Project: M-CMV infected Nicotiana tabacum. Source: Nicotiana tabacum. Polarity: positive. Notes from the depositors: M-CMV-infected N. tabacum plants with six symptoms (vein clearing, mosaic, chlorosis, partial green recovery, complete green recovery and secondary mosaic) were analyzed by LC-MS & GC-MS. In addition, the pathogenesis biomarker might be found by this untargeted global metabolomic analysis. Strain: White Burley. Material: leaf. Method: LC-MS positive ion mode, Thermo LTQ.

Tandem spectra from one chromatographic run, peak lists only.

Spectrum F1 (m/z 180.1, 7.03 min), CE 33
131.9:86, 133.0:713, 134.0:768, 134.9:233, 147.0:56, 151.0:74, 152.0:51, 160.9:150, 161.9:184, 162.9:1000

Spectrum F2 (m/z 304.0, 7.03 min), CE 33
199.1:225, 286.3:149, 286.9:1000

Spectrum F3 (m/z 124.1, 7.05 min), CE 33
67.8:82, 106.8:1000, 124.0:580

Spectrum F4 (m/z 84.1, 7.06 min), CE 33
83.9:1000

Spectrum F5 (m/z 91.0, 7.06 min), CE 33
90.0:1000, 90.9:167

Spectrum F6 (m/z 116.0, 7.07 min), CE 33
83.9:1000, 96.8:56, 116.0:728

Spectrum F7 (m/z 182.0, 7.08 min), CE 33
132.9:469, 134.0:1000, 134.9:385, 135.9:52, 163.0:64, 163.8:244, 165.0:44

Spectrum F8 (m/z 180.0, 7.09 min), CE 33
132.0:120, 133.0:483, 133.9:407, 135.0:155, 146.8:51, 151.0:73, 152.0:50, 160.9:125, 162.0:202, 163.0:1000

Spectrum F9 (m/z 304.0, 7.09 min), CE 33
199.1:289, 286.4:368, 287.0:1000

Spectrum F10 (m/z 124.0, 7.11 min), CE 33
67.9:68, 106.9:1000, 124.0:553

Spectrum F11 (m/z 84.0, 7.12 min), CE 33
83.9:1000

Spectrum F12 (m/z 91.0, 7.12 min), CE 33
72.9:32, 90.9:1000

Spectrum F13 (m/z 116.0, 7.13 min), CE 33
83.9:1000, 96.9:66, 115.9:709

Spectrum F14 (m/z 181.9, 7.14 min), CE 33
133.0:506, 134.0:1000, 135.0:383, 136.0:59, 163.0:60, 164.0:221

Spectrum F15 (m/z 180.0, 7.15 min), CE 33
132.0:110, 132.9:467, 134.0:312, 135.0:154, 147.0:47, 151.0:103, 160.9:129, 161.9:200, 163.0:1000

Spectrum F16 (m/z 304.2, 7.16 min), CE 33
199.0:187, 286.8:1000

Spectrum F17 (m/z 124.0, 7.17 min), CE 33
67.9:75, 107.0:1000, 124.0:628

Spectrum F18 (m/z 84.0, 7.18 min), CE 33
83.8:1000

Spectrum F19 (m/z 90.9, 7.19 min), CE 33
62.0:31, 71.9:28, 72.9:41, 90.9:1000

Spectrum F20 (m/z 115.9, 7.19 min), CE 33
83.9:1000, 97.0:64, 116.0:693

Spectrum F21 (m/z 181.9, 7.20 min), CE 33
133.0:472, 134.0:1000, 134.9:366, 136.1:44, 162.9:56, 163.9:204

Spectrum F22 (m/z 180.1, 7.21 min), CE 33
131.9:76, 132.9:682, 134.0:950, 135.0:277, 151.0:65, 152.1:43, 160.9:125, 161.9:192, 162.9:1000, 180.1:44

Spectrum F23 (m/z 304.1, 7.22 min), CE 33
199.1:204, 286.8:1000

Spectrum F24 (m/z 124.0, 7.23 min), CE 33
67.8:89, 106.2:48, 107.1:1000, 123.8:566

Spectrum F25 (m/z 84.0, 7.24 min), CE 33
83.9:1000

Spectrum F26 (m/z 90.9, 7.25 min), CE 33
61.9:34, 91.0:1000

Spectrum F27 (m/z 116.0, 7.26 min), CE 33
83.8:1000, 96.9:61, 116.0:681

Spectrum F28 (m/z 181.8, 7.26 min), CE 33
133.0:522, 134.0:1000, 135.1:407, 136.1:49, 163.1:71, 163.9:259

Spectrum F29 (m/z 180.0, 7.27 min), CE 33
132.1:120, 132.9:564, 134.0:556, 135.0:263, 151.0:95, 160.9:185, 162.1:336, 162.9:1000

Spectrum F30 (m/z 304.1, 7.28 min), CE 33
199.0:167, 286.9:1000

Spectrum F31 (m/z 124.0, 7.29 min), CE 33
67.8:86, 106.9:1000, 123.9:581

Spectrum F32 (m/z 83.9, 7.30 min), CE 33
83.9:1000

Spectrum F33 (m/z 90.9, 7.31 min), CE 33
61.9:70, 73.0:44, 91.0:1000

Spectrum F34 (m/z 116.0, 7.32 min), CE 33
83.9:1000, 96.8:60, 116.0:648

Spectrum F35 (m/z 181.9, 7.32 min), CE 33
133.1:485, 134.0:1000, 135.0:382, 136.1:53, 163.2:91, 164.0:245

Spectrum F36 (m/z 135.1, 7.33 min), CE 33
72.9:13, 88.0:10, 89.0:248, 90.9:14, 106.2:10, 106.9:58, 107.9:18, 115.7:28, 116.9:73, 117.8:89, 135.1:1000

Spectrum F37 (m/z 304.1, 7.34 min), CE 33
199.2:192, 286.3:160, 287.0:1000

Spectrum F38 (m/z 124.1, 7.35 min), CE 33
67.9:84, 106.1:59, 106.8:1000, 124.0:593

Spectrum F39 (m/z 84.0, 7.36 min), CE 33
83.1:18, 83.9:1000

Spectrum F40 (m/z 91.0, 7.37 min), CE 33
61.9:26, 72.0:28, 72.9:34, 90.8:1000

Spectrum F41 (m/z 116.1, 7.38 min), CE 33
83.9:1000, 97.0:55, 115.9:671

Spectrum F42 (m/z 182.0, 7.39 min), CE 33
133.1:533, 134.1:1000, 135.1:410, 136.1:59, 163.2:97, 163.9:269, 165.0:41

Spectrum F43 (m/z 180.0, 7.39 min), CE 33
132.2:126, 133.0:626, 134.0:663, 135.0:310, 151.1:84, 152.2:62, 160.9:154, 161.9:209, 163.0:1000, 180.1:44

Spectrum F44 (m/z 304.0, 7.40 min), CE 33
199.1:222, 286.1:74, 286.8:1000

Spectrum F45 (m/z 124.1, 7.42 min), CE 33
67.7:81, 106.9:1000, 123.9:527

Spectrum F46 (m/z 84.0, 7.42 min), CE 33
83.9:1000

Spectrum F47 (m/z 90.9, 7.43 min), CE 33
61.9:36, 72.9:46, 90.9:1000

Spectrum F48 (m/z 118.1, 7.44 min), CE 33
71.9:42, 73.9:9, 74.9:16, 84.0:13, 84.9:35, 88.9:6, 89.9:6, 99.1:20, 99.8:54, 100.9:29, 117.9:1000

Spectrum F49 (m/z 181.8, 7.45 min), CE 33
133.0:491, 133.9:1000, 135.0:400, 136.0:59, 163.0:68, 163.9:275

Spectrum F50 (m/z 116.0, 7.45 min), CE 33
83.8:1000, 97.0:70, 115.9:681

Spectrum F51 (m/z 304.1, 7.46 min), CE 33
199.1:236, 286.3:184, 286.9:1000

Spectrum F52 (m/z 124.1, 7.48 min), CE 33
67.9:89, 106.4:78, 107.0:1000, 124.0:621

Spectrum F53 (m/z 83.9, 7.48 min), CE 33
83.0:18, 83.8:1000

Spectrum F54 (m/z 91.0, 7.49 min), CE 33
61.9:46, 72.9:36, 90.9:1000

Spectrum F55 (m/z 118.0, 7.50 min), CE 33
71.9:43, 73.0:6, 73.9:12, 74.9:13, 84.0:11, 84.8:35, 85.9:7, 89.0:8, 90.0:6, 99.1:19, 100.0:55, 100.9:16, 117.9:1000
